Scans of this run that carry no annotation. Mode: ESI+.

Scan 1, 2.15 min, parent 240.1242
240.127,8
234.093,7
229.121,31
229.084,6
224.131,9
223.136,6
223.106,5
218.110,6
217.083,9
214.091,8
213.140,10
211.874,9
208.770,4
207.096,8
198.947,6
182.128,6
178.109,11
166.036,43
165.076,8
163.100,9
149.037,8
144.986,5
141.090,10
138.041,15
127.067,10
121.079,6
116.051,15
115.066,6
111.055,20
110.052,49
100.061,5
86.079,100
83.043,6

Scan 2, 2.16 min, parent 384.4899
363.132,97
349.137,9
346.116,8
345.126,10
328.102,7
315.113,45
314.130,10
301.116,7
300.102,8
296.122,26
286.140,64
270.784,19
266.090,45
259.102,23
249.063,18
237.096,12
235.088,17
230.126,10
229.123,39
221.073,8
217.088,34
211.118,11
207.099,14
199.080,12
197.100,15
183.123,26
181.070,7
169.109,12
155.068,49
138.045,11
127.063,7
111.056,9
110.051,100
101.051,34
86.079,12
84.026,30

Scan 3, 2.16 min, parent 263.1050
263.104,19
156.052,4
121.063,19
120.060,100
117.052,5
116.050,76
103.035,6

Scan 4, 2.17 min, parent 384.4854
378.817,7
364.130,8
363.129,64
349.129,6
346.105,6
345.115,7
328.097,7
315.111,35
314.125,9
301.115,7
296.119,20
286.137,16
271.115,5
270.782,11
266.088,35
259.098,23
249.063,18
237.093,14
235.085,14
229.121,16
219.077,5
217.087,31
211.110,6
208.079,6
207.093,14
202.076,7
199.077,8
183.122,14
181.070,5
155.067,50
138.041,5
111.052,7
110.050,100
101.051,16
86.076,16
84.025,29

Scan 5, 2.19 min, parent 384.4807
378.810,7
372.802,6
364.131,6
363.124,100
349.128,9
345.117,6
315.105,50
314.127,9
301.111,6
300.100,5
296.117,24
286.129,8
271.111,6
270.777,16
266.085,32
259.095,26
249.062,16
237.089,10
235.082,15
229.118,4
221.068,5
218.086,5
217.084,29
211.112,7
209.056,6
207.092,14
199.076,10
191.052,6
183.119,16
155.066,37
138.041,7
110.049,100
102.033,5
101.050,27
86.076,15
84.024,29

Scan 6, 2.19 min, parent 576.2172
576.217,57
573.234,10
500.167,7
468.678,8
468.180,19
428.152,10
420.159,16
419.657,29
405.662,5
376.136,8
363.122,23
350.091,9
331.114,11
315.126,22
314.124,100
267.087,7
266.083,35
249.059,10
245.091,17
237.088,8
235.083,31
234.072,6
229.120,16
226.085,6
217.086,45
213.090,11
207.090,9
181.067,6
166.033,7
155.066,32
148.016,6
120.058,12
120.024,11
110.049,41
101.049,11
84.024,8

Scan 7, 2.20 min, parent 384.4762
378.807,11
372.799,6
364.124,7
363.120,100
349.127,7
315.102,47
314.120,13
301.102,5
296.113,22
271.108,8
270.771,11
266.081,35
259.091,25
252.130,5
251.083,5
249.058,11
244.125,15
237.086,8
235.080,10
217.081,43
213.086,5
211.107,5
207.089,9
199.073,12
196.028,5
183.118,16
167.052,5
166.033,4
155.063,25
138.040,5
111.050,5
110.047,64
102.031,7
101.048,23
86.075,15
84.023,17

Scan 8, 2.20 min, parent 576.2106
576.208,52
573.223,7
500.159,4
470.171,4
468.675,8
468.171,14
429.150,4
428.149,17
420.155,16
419.653,24
405.657,6
363.122,16
357.118,4
350.082,5
331.109,14
315.124,13
314.121,100
267.082,6
266.081,29
259.089,4
249.054,8
245.088,13
235.080,18
229.115,4
226.079,6
221.064,4
218.083,4
217.083,28
213.089,6
183.117,5
166.029,6
155.064,18
120.056,9
110.047,21
101.047,8
84.023,5

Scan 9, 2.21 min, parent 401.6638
397.195,4
396.198,13
300.163,5
299.158,23
282.135,4
281.151,10
271.167,5
261.080,12
247.103,3
245.090,13
244.089,100
233.088,8
227.064,17
200.106,6
183.119,3
182.101,4
181.100,8
155.088,6
147.049,32
137.052,3
136.047,22
130.023,15
129.077,19
115.063,6
101.084,3
84.059,43
84.023,5

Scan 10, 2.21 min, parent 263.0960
263.098,24
121.061,8
120.055,100
116.046,78
103.032,8
91.032,3

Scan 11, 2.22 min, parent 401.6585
396.193,9
300.160,4
299.155,23
282.133,3
281.148,6
266.120,4
261.077,8
245.088,8
244.086,100
233.086,5
227.062,15
217.077,4
200.103,4
197.094,3
183.115,4
181.099,5
155.088,3
147.047,31
136.046,23
130.023,9
129.075,13
115.061,3
84.058,29

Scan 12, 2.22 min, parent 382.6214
363.117,19
342.122,8
315.099,11
296.110,5
277.036,8
270.768,5
266.081,8
264.088,7
260.034,4
259.091,6
259.028,31
245.125,10
245.086,7
244.122,100
226.115,9
217.092,25
213.049,9
197.029,5
196.024,41
195.040,28
185.057,13
181.063,6
178.015,9
167.050,38
155.063,9
147.082,20
130.059,13
129.075,10
120.054,11
115.016,5
110.046,25
102.030,21
101.048,7
86.073,7
84.058,15
84.023,20

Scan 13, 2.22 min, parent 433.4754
427.469,13
413.090,10
406.476,8
406.156,7
389.105,18
388.103,100
374.106,16
363.110,8
349.102,12
345.109,7
342.111,7
320.109,7
319.772,11
314.120,27
310.089,13
296.106,9
285.050,22
266.079,8
235.077,11
221.065,23
218.081,8
217.078,37
199.065,8
193.074,11
193.038,8
183.114,16
181.065,9
176.050,6
165.045,12
129.074,7
120.055,8
116.048,9
110.047,41
101.047,23
86.074,27
84.024,21

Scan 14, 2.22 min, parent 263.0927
263.095,24
135.063,3
120.054,100
117.048,3
116.044,66
103.031,12
86.077,4

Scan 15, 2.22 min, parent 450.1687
450.166,16
432.162,30
414.154,18
397.151,10
396.143,46
379.142,7
378.139,49
367.147,9
366.141,100
319.092,7
315.095,7
297.099,7
288.141,15
283.082,8
261.078,17
253.074,20
232.106,5
231.104,5
230.097,48
213.049,5
212.089,9
208.087,5
205.096,5
203.048,7
194.081,8
171.081,8
164.075,13
138.026,8
129.073,9
128.080,6
126.022,6
118.060,5
110.045,22
102.031,6
86.075,15
84.057,8

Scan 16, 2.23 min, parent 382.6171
363.112,10
351.127,3
342.122,15
318.106,4
315.096,7
277.034,11
266.076,5
264.085,5
260.027,3
259.027,30
245.122,9
245.082,7
244.120,100
231.035,3
226.112,8
218.095,3
217.091,22
213.045,7
197.024,4
196.022,30
195.038,26
185.056,15
178.014,6
173.057,4
167.047,40
147.082,13
130.056,6
129.073,8
120.054,7
115.012,3
110.045,11
102.030,15
101.045,4
86.073,5
84.058,12
84.021,13

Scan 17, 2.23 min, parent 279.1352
263.126,3
256.119,9
238.111,3
230.106,31
230.077,3
227.100,6
213.119,5
212.099,6
208.119,4
197.125,5
195.079,4
185.131,5
152.113,4
130.081,4
129.073,65
127.058,8
117.047,7
116.044,100
86.073,27
84.057,27
84.020,6

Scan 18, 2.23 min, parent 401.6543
399.201,5
396.185,15
391.125,6
345.117,4
299.153,26
281.150,6
271.165,5
264.125,4
261.075,12
247.068,5
246.088,5
245.086,10
244.084,100
233.085,10
227.060,18
219.092,5
217.073,9
213.086,6
200.100,5
197.087,6
185.094,4
182.093,4
181.095,8
166.066,5
155.087,9
147.045,32
136.044,54
130.021,16
129.072,25
116.045,5
115.062,5
110.045,10
91.029,8
86.073,17
84.057,41
84.022,12

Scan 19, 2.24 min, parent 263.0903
263.091,17
130.056,4
121.055,11
120.053,100
117.046,5
116.044,48
103.031,4
91.031,4
84.057,4

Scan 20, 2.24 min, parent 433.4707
413.082,15
389.105,15
388.101,100
374.104,22
356.108,12
349.100,19
320.108,12
314.114,26
310.086,10
304.076,9
296.103,17
285.038,11
278.101,16
267.077,9
244.082,9
235.078,9
221.061,21
217.075,47
215.096,10
205.072,9
205.041,11
199.069,13
193.061,12
192.059,9
183.115,14
182.043,10
165.047,15
155.066,10
136.045,9
129.076,11
120.054,14
116.039,9
110.042,35
86.072,12
84.057,18
84.019,10

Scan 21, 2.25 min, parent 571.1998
571.200,4
342.135,5
329.118,8
243.085,13
231.071,10
230.067,100
215.095,15

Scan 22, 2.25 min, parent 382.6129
363.108,22
342.115,8
315.088,11
296.104,9
286.117,10
277.031,12
266.073,9
264.082,11
260.029,6
259.087,9
259.024,35
245.117,8
245.083,7
244.117,100
226.108,8
217.087,26
213.046,12
196.020,38
195.036,27
186.055,8
185.054,20
181.058,8
178.014,8
173.054,20
167.046,50
155.058,22
147.078,21
130.056,13
129.071,11
120.052,10
110.043,27
102.028,21
101.044,6
86.074,7
84.057,18
84.020,35

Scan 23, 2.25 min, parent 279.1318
279.131,8
270.131,6
268.869,5
263.061,6
256.117,7
245.145,7
243.084,5
234.157,6
231.050,5
230.104,53
229.110,7
228.140,4
228.083,6
216.032,6
213.115,7
212.096,8
208.157,8
208.118,16
195.075,10
195.036,5
186.126,5
183.111,8
177.065,7
167.083,5
158.025,5
149.033,5
143.090,6
141.066,5
129.071,64
120.054,13
117.043,10
116.042,100
101.045,6
86.070,39
85.058,8
84.056,59

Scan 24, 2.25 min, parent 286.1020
245.081,18
244.087,30
243.088,83
242.101,12
230.069,18
227.068,25
225.075,18
217.090,26
216.089,15
215.094,100
214.048,17
213.044,86
197.088,59
183.111,14
181.057,14
170.079,29
157.064,10
156.040,11
133.030,21
133.011,14
129.072,13
129.036,19
120.055,24
116.042,30
110.065,10
110.044,14
106.020,14
102.033,22
98.983,10
98.035,15
97.996,13
88.017,15
87.030,25
86.074,62
84.058,19
84.020,67

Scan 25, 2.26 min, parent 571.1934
571.193,4
428.127,3
342.132,6
331.092,3
329.114,7
243.083,12
231.066,11
230.064,100
215.093,25
213.041,4
86.071,7

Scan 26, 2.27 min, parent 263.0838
263.086,27
202.984,3
160.075,3
129.063,6
121.052,7
120.049,100
117.044,7
116.040,89
110.043,19
103.024,4
86.068,6
84.054,5

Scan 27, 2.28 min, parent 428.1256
422.120,8
397.080,27
381.092,8
380.089,100
378.451,6
366.095,15
363.098,9
316.118,12
314.768,6
314.104,18
302.078,13
296.096,16
270.047,8
269.047,48
266.065,17
252.115,7
252.025,12
249.044,6
241.057,6
235.067,9
217.069,46
211.096,14
207.077,12
199.062,8
196.044,5
183.108,20
166.021,13
155.055,18
148.052,7
138.032,8
110.041,46
104.024,19
102.024,5
101.042,19
86.070,25
84.018,20

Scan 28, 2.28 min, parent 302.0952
300.140,8
287.077,9
261.065,42
246.084,8
245.081,11
244.113,8
244.075,95
233.075,35
227.055,34
226.064,7
215.081,34
199.057,8
199.028,6
198.078,8
197.083,96
169.094,50
166.053,6
159.053,15
147.039,30
143.081,8
137.039,7
136.042,100
130.048,6
130.015,63
129.068,10
124.055,7
120.049,19
119.014,6
116.038,9
115.051,9
110.033,7
101.037,6
98.037,7
91.026,11
86.071,26
84.017,59

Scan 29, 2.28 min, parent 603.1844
603.184,100
504.137,6
457.147,3
408.100,3
407.106,12
360.116,3
261.068,2
245.077,10
244.075,69
233.076,7
227.051,6
197.084,10
169.094,12
147.039,17
136.043,8
130.017,4
126.023,2

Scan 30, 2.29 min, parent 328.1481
328.148,25
230.104,11
229.101,100
197.081,13
169.091,9

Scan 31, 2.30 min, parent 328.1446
328.145,24
230.101,12
229.098,100
197.078,13
169.089,8

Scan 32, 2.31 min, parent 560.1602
344.100,9
330.122,7
231.041,27
218.067,10
217.064,100
203.052,26
185.045,4
140.032,5
86.068,8

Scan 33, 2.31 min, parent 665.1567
665.156,18
464.110,7
463.108,28
436.124,6
435.121,23
366.078,9
301.085,5
300.083,33
230.065,5
229.062,46
204.055,8
203.052,100
201.073,17
183.066,4
136.038,22
86.068,11

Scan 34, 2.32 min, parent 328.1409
328.141,25
230.098,11
229.095,100
197.076,13
169.088,9

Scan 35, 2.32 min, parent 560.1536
344.096,11
330.116,8
232.040,3
231.038,29
218.063,7
217.062,100
203.048,28
185.043,7
158.036,3
157.091,4
140.029,12
129.064,4
86.067,12

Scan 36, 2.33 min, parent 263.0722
263.074,21
147.070,3
129.074,4
121.050,9
120.044,100
120.022,3
116.036,60
103.021,8
84.053,4

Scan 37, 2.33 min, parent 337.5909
268.095,5
261.055,13
245.066,12
244.064,100
233.065,17
227.041,10
171.065,18
147.034,19
144.078,5
143.076,73
136.035,8
130.011,13
84.014,6

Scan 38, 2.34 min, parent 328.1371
328.137,33
230.097,11
229.093,100
216.084,5
215.080,30
211.087,4
197.074,13
195.056,3
183.098,6
169.085,12
98.025,3
86.066,7

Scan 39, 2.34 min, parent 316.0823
273.064,14
272.063,100
255.041,9
240.073,3
229.093,29
227.053,11
213.028,12
212.042,4
202.035,6
200.096,22
195.022,7
188.042,29
185.042,5
183.097,4
183.075,19
174.085,3
157.065,4
153.018,3
141.059,6
130.011,6
129.061,9
125.069,3
120.040,4
112.050,16
104.019,15
101.038,4
86.065,7
84.053,3
84.014,6

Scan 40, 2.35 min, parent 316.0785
304.079,5
273.067,13
272.059,100
255.037,4
244.061,4
240.068,12
230.093,6
229.089,31
228.051,4
227.046,13
222.061,8
213.025,14
202.034,4
200.092,28
199.015,6
195.022,6
188.039,12
183.070,19
175.037,5
173.078,5
140.033,5
139.041,5
130.008,26
129.061,29
124.036,5
121.046,5
120.043,18
115.050,6
112.049,20
104.018,24
102.020,13
101.033,4
87.066,4
86.063,10
84.050,11
84.013,27

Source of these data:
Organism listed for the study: Homo sapiens
MS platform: maXis
Study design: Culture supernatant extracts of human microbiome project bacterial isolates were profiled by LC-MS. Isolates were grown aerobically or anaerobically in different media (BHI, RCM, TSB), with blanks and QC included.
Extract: SPE, 100% methanol elution
Material: culture supernatant
Method: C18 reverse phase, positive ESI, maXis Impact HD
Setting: aerobic
Medium: tryptic soy broth
Strain: Actinomyces gerencseriae F0344
Study: HMP cultures full set
